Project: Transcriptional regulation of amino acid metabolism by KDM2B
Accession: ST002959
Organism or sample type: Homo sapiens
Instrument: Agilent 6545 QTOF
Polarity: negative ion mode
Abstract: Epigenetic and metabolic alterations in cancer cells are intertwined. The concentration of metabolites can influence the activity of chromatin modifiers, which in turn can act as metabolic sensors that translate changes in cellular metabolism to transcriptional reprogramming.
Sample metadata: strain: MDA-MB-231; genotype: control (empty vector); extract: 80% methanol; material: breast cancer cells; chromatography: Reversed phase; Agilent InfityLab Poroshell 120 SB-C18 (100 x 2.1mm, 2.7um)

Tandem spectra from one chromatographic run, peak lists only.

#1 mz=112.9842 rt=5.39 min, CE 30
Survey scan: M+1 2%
(68.9943, 100)
(112.9837, 4)

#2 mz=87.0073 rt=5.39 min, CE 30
(87.0075, 100)
(66.3254, 36)
(60.9933, 35)
(62.5482, 34)
(57.9792, 34)
(77.2610, 33)

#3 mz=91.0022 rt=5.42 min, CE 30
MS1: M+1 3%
(77.9640, 100)
(61.9501, 93)
(84.0249, 87)

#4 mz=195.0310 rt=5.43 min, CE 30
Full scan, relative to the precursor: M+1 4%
(160.8403, 100)
(130.9910, 17)
(89.0033, 11)
(116.9991, 6)
(193.0153, 5)
(190.9990, 5)
(61.0087, 4)
(92.9275, 4)
(195.0301, 4)
(165.8939, 3)

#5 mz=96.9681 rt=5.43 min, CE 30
(78.9574, 100)
(79.9558, 5)

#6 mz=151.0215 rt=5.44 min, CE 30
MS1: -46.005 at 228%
(105.0158, 100)
(89.0042, 10)
(110.9044, 8)
(130.9909, 8)
(104.0196, 8)
(122.9514, 8)
(119.8857, 8)
(58.9231, 8)

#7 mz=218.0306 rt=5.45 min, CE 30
(218.0310, 100)
(112.9839, 8)
(87.0051, 5)
(159.8600, 4)
(83.0487, 4)
(145.0483, 4)
(72.0723, 3)
(173.0248, 3)
(131.0123, 3)
(88.0388, 2)
(130.0166, 2)
(68.9942, 2)
(200.0194, 2)
(189.0191, 2)
(86.0092, 2)
(187.8732, 2)
(127.8697, 2)
(57.9821, 2)

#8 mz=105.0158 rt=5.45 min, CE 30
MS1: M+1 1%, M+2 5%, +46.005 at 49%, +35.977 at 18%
(105.0179, 100)
(72.9916, 98)

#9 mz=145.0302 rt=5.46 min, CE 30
(145.0300, 100)
(101.0045, 19)
(87.0244, 17)
(58.8982, 11)

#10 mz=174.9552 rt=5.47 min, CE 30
(146.9593, 100)
(101.0037, 18)
(100.0076, 11)
(118.9648, 9)
(146.0258, 5)
(145.0284, 4)
(131.0137, 3)
(130.8744, 2)

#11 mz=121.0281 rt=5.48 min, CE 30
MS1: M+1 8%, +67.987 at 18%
(121.0280, 100)
(93.0330, 4)
(102.9928, 4)
(77.0809, 4)

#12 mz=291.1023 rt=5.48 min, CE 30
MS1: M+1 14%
(213.1226, 100)
(116.0697, 64)
(127.0494, 45)
(291.0997, 18)
(169.1347, 15)
(174.0221, 14)
(172.0960, 11)
(130.0166, 10)
(78.9574, 10)
(247.1098, 10)
(146.0275, 9)
(255.8887, 7)
(256.8855, 7)
(214.1267, 6)
(119.0485, 6)
(109.0394, 5)
(195.1154, 5)
(72.9437, 5)

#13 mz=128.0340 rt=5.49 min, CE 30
(128.0344, 100)
(50.3884, 34)

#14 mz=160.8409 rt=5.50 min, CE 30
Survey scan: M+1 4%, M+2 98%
(160.8403, 100)
(101.0036, 30)
(99.0434, 9)
(116.9273, 9)
(100.0077, 7)
(57.0329, 6)
(72.9916, 5)
(132.9799, 5)
(59.0125, 4)
(115.0190, 3)
(87.0075, 3)
(131.9834, 3)

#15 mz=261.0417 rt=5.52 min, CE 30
(130.0153, 100)
(131.0122, 54)
(218.0309, 28)
(129.0199, 22)
(217.0329, 16)
(243.0306, 11)
(261.0424, 10)
(244.0285, 9)
(219.0268, 4)

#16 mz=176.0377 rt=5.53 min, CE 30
(101.0036, 100)
(98.0598, 50)
(78.9574, 44)
(146.0257, 33)
(146.9594, 29)
(100.0076, 29)
(158.9247, 16)
(176.0356, 13)
(131.0137, 9)
(147.9630, 7)
(113.0008, 7)
(92.9947, 6)
(174.0090, 5)
(118.9647, 5)
(130.0166, 3)
(145.0284, 3)
(148.9650, 3)
(122.1215, 3)

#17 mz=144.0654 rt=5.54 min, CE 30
(87.0244, 100)
(71.9993, 71)
(76.5941, 54)
(100.8113, 53)
(74.1855, 51)
(101.4218, 51)
(124.3573, 51)
(136.2159, 45)
(138.2439, 42)
(53.2122, 40)
(50.1151, 39)

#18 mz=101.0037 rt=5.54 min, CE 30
(101.0036, 100)
(69.7361, 94)
(75.7849, 12)
(86.5253, 11)
(90.4806, 10)

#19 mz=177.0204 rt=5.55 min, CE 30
(101.0037, 100)
(98.0598, 58)
(78.9575, 45)
(175.0040, 19)
(141.8672, 19)
(158.9253, 16)
(146.0259, 15)
(113.0006, 12)
(100.0069, 12)
(92.9938, 9)
(131.0137, 9)
(99.0630, 5)
(159.8772, 5)
(174.0090, 4)
(146.9609, 4)
(89.0033, 2)

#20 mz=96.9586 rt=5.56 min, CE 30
(96.9584, 100)
(78.9574, 73)
(79.9554, 5)

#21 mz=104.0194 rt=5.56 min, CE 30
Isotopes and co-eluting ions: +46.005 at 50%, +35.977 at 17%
(70.9981, 100)
(72.9916, 52)
(74.0233, 48)
(59.0125, 42)
(53.0546, 38)

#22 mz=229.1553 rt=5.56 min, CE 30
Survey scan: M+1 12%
(229.1545, 100)
(185.1646, 36)
(130.0856, 23)
(185.8741, 15)
(211.8711, 5)
(184.8783, 4)
(186.1678, 4)
(99.9243, 3)
(115.0857, 2)
(210.8743, 2)
(170.8861, 1)
(101.0036, 1)
(131.0905, 1)
(87.0067, 1)
(82.8810, 1)

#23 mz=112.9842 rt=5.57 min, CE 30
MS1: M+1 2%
(68.9942, 100)
(112.9849, 6)

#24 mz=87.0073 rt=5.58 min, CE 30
(87.0075, 100)
(71.2535, 51)
(78.0470, 24)

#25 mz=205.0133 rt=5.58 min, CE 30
(159.0083, 100)
(158.0107, 34)
(131.0122, 26)
(130.0164, 11)
(157.8627, 10)
(175.0193, 6)
(125.8718, 5)
(176.9703, 4)
(160.8403, 3)
(101.0036, 3)
(120.9889, 3)
(75.0074, 3)
(161.0223, 3)
(129.0198, 3)
(160.0269, 2)
(115.0202, 2)

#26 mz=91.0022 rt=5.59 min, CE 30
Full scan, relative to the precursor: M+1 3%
(72.5160, 100)
(78.9840, 46)
(57.3467, 45)
(53.3923, 39)

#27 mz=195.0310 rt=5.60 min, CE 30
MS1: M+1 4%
(160.8403, 100)
(130.9910, 21)
(89.0035, 14)
(61.0086, 7)
(193.0153, 5)
(116.9981, 4)
(191.0015, 4)
(195.0301, 4)
(92.9275, 3)
(88.0067, 2)
(154.9915, 2)

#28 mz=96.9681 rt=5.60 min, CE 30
(78.9574, 100)
(79.9558, 6)

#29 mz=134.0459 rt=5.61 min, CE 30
(134.0466, 100)
(107.0350, 11)
(102.3278, 8)
(79.2952, 6)
(98.8660, 6)
(80.3566, 6)
(70.2851, 6)

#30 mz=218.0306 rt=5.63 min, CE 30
(218.0310, 100)
(87.0051, 5)
(112.9837, 5)
(200.0221, 2)
(127.8683, 2)
(86.0085, 2)
(101.0036, 2)
(159.8600, 2)
(131.0123, 2)
(145.0500, 2)
(72.0729, 2)
(88.0388, 1)
(68.9942, 1)
(137.9514, 1)
(50.0666, 1)
(114.9979, 1)
(64.0810, 1)

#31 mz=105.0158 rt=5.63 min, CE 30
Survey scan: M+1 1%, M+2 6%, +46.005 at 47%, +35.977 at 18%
(105.0179, 100)
(72.1287, 57)

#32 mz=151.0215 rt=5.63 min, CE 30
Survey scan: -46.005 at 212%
(105.0158, 100)
(104.0196, 19)
(131.0123, 11)

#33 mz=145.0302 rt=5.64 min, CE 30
(145.0297, 100)
(87.0244, 27)
(101.0036, 21)
(85.9480, 14)

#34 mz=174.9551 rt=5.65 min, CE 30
(146.9607, 100)
(101.0035, 15)
(118.9645, 10)
(100.0077, 8)
(98.0595, 8)
(146.0258, 5)
(131.0151, 4)
(160.9758, 3)
(145.0301, 2)

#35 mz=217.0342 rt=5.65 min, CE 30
(217.0328, 100)
(86.0085, 7)
(112.9837, 5)
(87.0051, 5)
(200.0221, 4)
(199.0223, 4)
(127.8683, 4)
(131.0123, 3)
(130.0152, 3)
(88.0396, 3)
(159.8580, 3)
(187.8707, 3)
(182.8963, 3)

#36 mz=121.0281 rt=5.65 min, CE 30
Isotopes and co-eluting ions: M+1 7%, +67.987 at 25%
(121.0281, 100)
(71.6851, 10)
(56.4954, 4)
(78.4982, 4)
(50.4509, 4)
(70.0649, 4)
(100.7000, 4)
(51.2947, 4)

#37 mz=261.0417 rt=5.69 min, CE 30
(130.0166, 100)
(131.0122, 53)
(218.0309, 27)
(129.0197, 24)
(217.0359, 16)
(244.0290, 10)
(261.0429, 10)
(243.0302, 7)
(219.0268, 4)

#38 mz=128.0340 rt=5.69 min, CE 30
(128.0344, 100)
(63.4177, 43)
(88.2382, 40)
(81.3829, 40)
(83.3576, 38)

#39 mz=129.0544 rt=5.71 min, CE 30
(52.0561, 100)
(68.9263, 91)

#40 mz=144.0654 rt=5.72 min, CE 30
(134.9521, 100)
(111.0985, 98)
(87.0244, 97)
(121.1064, 81)

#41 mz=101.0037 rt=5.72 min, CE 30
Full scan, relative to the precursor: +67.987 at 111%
(101.0035, 100)
(72.9443, 22)
(51.9210, 14)

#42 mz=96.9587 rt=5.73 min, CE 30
(96.9584, 100)
(78.9574, 70)
(69.7357, 5)
(79.9556, 4)

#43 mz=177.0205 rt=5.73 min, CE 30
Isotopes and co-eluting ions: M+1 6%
(101.0036, 100)
(78.9574, 52)
(141.8674, 26)
(158.9247, 20)
(175.0037, 18)
(113.0006, 16)
(100.0078, 15)
(146.0259, 11)
(92.9947, 10)
(131.0137, 7)
(146.9592, 3)
(147.9647, 3)
(160.8422, 3)
(159.8274, 3)
(129.9984, 3)
(51.0095, 2)

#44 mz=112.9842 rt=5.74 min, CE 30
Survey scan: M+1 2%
(68.9943, 100)
(112.9848, 4)

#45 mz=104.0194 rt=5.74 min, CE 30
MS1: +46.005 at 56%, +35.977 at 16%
(71.9234, 100)
(94.1078, 71)

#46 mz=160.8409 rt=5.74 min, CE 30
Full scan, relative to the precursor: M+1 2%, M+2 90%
(160.8403, 100)
(101.0035, 25)
(132.9799, 7)
(99.0434, 7)
(116.9273, 6)
(100.0068, 6)
(72.9916, 6)
(59.0125, 5)
(131.9834, 4)
(87.0075, 4)
(57.0329, 3)
(126.0434, 3)
(115.0190, 3)
(140.1662, 2)
(141.8672, 2)

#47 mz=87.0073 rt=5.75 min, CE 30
(87.0075, 100)
(72.6727, 39)
(56.5139, 28)

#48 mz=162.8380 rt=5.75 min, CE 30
(162.8380, 100)
(118.9916, 17)
(142.9926, 4)
(103.0196, 4)
(133.0294, 3)
(87.0244, 3)
(101.0036, 3)
(120.0440, 3)
(92.9947, 3)
(57.0071, 2)

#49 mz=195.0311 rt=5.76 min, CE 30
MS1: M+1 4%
(160.8403, 100)
(130.9910, 24)
(89.0034, 13)
(61.0087, 7)
(116.9993, 6)
(193.0153, 6)
(195.0301, 4)
(165.8919, 3)
(92.9275, 3)
(190.9990, 3)
(158.8449, 2)

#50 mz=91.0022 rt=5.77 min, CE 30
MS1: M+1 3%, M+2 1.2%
(69.6970, 100)
(77.0405, 18)
(81.2105, 16)
(80.6883, 16)
(65.5222, 15)

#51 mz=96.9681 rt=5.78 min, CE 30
(78.9574, 100)
(79.9557, 6)

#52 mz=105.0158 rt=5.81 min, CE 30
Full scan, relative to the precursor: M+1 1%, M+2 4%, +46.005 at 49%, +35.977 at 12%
(105.0179, 100)
(58.9583, 38)
(67.9092, 36)
(76.1081, 36)

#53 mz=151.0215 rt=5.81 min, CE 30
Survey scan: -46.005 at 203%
(105.0161, 100)
(130.9909, 26)
(78.7376, 11)
(78.4903, 10)

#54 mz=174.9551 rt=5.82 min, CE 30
(146.9608, 100)
(101.0036, 15)
(174.9554, 13)
(100.0076, 9)
(118.9650, 7)
(146.0260, 7)
(154.9915, 4)
(131.0137, 3)

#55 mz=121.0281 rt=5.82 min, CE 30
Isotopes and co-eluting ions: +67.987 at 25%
(121.0280, 100)
(71.6833, 7)
(104.1939, 4)
(54.5964, 4)
(103.0970, 4)

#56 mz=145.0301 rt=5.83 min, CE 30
(145.0301, 100)
(87.0244, 21)
(101.0036, 14)
(72.9420, 13)

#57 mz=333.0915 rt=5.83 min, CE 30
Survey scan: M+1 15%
(245.1103, 100)
(174.0374, 50)
(74.0052, 34)
(211.1243, 19)
(72.9449, 17)
(52.9408, 17)
(70.0215, 16)
(237.0834, 15)

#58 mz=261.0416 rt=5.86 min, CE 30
(130.0153, 100)
(131.0123, 64)
(129.0198, 26)
(218.0309, 25)
(217.0330, 16)
(243.0313, 11)
(261.0389, 11)
(244.0298, 11)
(219.0268, 3)

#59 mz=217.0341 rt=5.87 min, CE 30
(217.0357, 100)
(87.0059, 6)
(159.8580, 5)
(86.0085, 4)
(127.8683, 4)
(112.9837, 4)
(68.9942, 3)
(97.0644, 3)
(200.0194, 3)
(155.0702, 3)
(130.0166, 3)

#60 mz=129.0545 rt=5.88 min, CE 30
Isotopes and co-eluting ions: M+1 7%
(129.0546, 100)
(125.1383, 74)
(127.0290, 71)
(57.9867, 70)
